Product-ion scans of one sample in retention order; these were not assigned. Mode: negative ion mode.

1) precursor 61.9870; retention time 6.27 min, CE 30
61.987 [100]

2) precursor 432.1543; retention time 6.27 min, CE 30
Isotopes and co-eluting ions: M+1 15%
79.956 [3]
194.049 [100]

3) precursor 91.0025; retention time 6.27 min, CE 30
69.312 [100]
87.066 [100]

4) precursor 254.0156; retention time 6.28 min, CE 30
61.987 [100]
214.193 [2]

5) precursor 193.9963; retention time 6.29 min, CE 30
79.956 [100]
80.964 [6]
106.980 [16]
193.995 [7]

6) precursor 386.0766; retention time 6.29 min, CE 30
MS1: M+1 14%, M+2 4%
194.049 [100]

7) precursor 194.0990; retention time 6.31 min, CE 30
79.956 [100]
80.964 [6]
106.980 [17]

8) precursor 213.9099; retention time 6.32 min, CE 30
59.955 [23]
66.965 [25]
105.029 [27]
148.113 [36]
177.903 [100]
207.988 [28]

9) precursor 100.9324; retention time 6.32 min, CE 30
56.087 [2]
57.033 [2]
100.932 [100]

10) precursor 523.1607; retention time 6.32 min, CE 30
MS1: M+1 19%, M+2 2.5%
194.049 [100]

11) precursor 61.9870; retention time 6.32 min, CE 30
61.987 [100]

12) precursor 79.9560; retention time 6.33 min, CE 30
53.428 [3]
65.469 [2]
74.706 [4]
79.956 [100]

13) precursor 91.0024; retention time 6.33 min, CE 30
65.987 [94]
75.049 [95]
80.594 [100]

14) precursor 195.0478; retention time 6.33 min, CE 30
79.956 [7]
80.956 [1]
106.980 [1]
195.052 [100]

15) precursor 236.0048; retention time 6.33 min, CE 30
61.987 [100]
120.044 [2]
142.998 [10]

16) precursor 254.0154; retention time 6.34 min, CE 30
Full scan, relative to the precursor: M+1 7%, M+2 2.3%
61.987 [100]

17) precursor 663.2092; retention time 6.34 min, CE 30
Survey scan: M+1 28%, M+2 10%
194.049 [100]

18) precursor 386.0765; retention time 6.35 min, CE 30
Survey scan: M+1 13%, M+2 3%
194.049 [100]

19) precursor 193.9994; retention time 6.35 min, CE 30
79.956 [100]
80.964 [9]
106.980 [16]
193.997 [8]

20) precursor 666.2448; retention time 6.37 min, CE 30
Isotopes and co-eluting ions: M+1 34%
194.049 [100]

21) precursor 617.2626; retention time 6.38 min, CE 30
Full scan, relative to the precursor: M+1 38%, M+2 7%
120.081 [53]
122.060 [29]
164.071 [9]
243.150 [6]
265.135 [11]
266.143 [13]
267.115 [8]
267.151 [20]
287.140 [27]
376.204 [12]
388.203 [27]
406.215 [9]
420.193 [10]
432.192 [23]
450.204 [70]
451.211 [10]
555.262 [20]
573.273 [100]

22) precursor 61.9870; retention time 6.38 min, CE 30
61.987 [100]

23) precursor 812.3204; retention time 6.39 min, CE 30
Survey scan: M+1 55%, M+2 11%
194.049 [100]
450.204 [5]
573.273 [14]

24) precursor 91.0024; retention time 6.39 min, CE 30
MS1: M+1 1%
59.802 [90]
77.765 [100]
81.467 [94]

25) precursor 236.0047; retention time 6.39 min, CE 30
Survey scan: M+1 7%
61.987 [100]
142.998 [10]

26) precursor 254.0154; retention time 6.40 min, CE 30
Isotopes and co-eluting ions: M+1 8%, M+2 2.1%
61.987 [100]

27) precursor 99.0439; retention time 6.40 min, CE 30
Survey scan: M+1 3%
53.002 [6]
59.141 [7]
59.145 [6]
71.013 [100]
79.529 [6]
99.044 [30]

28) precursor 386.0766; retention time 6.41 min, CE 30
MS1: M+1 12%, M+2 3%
194.049 [100]

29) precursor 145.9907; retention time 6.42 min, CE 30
63.211 [16]
79.078 [16]
101.580 [18]
102.984 [100]
103.221 [19]
142.529 [18]

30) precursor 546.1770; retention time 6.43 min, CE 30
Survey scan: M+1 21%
194.049 [100]

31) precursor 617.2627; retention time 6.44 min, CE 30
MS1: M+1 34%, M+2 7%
120.081 [51]
122.060 [30]
164.071 [7]
265.135 [11]
266.143 [13]
267.151 [19]
287.140 [23]
311.141 [5]
376.205 [11]
388.202 [21]
406.214 [7]
420.194 [9]
432.193 [24]
450.204 [68]
451.210 [10]
543.262 [6]
555.262 [22]
573.273 [100]

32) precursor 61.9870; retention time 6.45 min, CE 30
61.987 [100]

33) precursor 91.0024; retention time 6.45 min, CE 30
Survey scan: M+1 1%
59.737 [100]
63.860 [78]

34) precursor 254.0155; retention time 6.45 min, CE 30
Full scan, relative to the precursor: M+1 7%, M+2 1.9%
61.987 [100]

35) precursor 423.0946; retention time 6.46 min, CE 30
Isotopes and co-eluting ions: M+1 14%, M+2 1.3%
97.003 [4]
140.009 [6]
142.025 [10]
185.031 [13]
194.049 [100]
228.037 [12]

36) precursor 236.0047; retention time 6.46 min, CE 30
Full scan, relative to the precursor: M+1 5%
61.987 [100]
142.998 [12]

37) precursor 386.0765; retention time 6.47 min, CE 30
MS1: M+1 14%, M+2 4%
194.049 [100]

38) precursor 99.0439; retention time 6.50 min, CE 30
71.013 [100]
78.964 [7]
99.044 [6]

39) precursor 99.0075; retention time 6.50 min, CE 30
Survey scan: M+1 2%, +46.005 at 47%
71.013 [100]
99.007 [11]

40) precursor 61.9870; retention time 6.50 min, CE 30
61.987 [100]

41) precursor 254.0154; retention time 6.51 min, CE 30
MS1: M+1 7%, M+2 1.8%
61.987 [100]

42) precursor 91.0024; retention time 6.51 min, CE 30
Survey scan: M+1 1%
82.774 [100]

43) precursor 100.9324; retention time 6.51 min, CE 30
57.033 [26]
100.932 [100]

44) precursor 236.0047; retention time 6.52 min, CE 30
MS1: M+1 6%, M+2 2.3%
61.987 [100]
142.998 [10]

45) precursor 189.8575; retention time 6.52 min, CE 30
61.987 [15]
143.864 [100]
161.875 [49]
189.857 [15]

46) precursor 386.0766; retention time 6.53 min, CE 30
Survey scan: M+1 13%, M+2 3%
194.049 [100]

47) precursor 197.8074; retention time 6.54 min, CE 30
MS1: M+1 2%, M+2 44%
160.841 [35]
162.838 [97]
197.807 [100]

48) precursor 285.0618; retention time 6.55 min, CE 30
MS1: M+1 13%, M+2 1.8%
109.028 [18]
152.011 [8]
153.018 [88]
285.062 [100]

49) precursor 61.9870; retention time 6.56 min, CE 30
61.987 [100]

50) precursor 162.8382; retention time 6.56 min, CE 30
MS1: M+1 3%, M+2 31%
119.049 [1]
162.838 [100]

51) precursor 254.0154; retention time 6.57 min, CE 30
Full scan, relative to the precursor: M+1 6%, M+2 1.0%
61.987 [100]
217.850 [10]

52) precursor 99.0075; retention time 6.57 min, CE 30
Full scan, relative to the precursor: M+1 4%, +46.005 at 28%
53.002 [3]
71.013 [100]
99.007 [8]

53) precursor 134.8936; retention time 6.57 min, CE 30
99.924 [2]
134.894 [100]

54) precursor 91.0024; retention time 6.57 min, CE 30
52.727 [93]
64.303 [100]

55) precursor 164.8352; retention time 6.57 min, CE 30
164.835 [100]
164.870 [1]
165.040 [1]

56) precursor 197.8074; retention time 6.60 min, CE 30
160.841 [35]
162.838 [97]
197.808 [100]

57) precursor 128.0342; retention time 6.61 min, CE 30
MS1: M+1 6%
53.959 [1]
60.402 [1]
77.250 [1]
128.034 [100]

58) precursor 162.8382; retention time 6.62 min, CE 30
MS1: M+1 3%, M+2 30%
59.013 [2]
103.003 [4]
162.838 [100]

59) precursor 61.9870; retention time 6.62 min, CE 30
61.987 [100]

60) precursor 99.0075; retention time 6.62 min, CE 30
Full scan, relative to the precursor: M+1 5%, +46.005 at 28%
53.002 [2]
71.013 [100]
99.008 [9]

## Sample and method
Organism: Arabidopsis thaliana
Mass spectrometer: Thermo Q Exactive HF hybrid Orbitrap
Preparation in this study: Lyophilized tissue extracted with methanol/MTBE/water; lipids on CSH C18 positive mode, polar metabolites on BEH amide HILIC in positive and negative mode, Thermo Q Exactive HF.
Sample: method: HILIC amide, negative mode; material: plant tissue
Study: Arabidopsis Nit1 knockout metabolomics
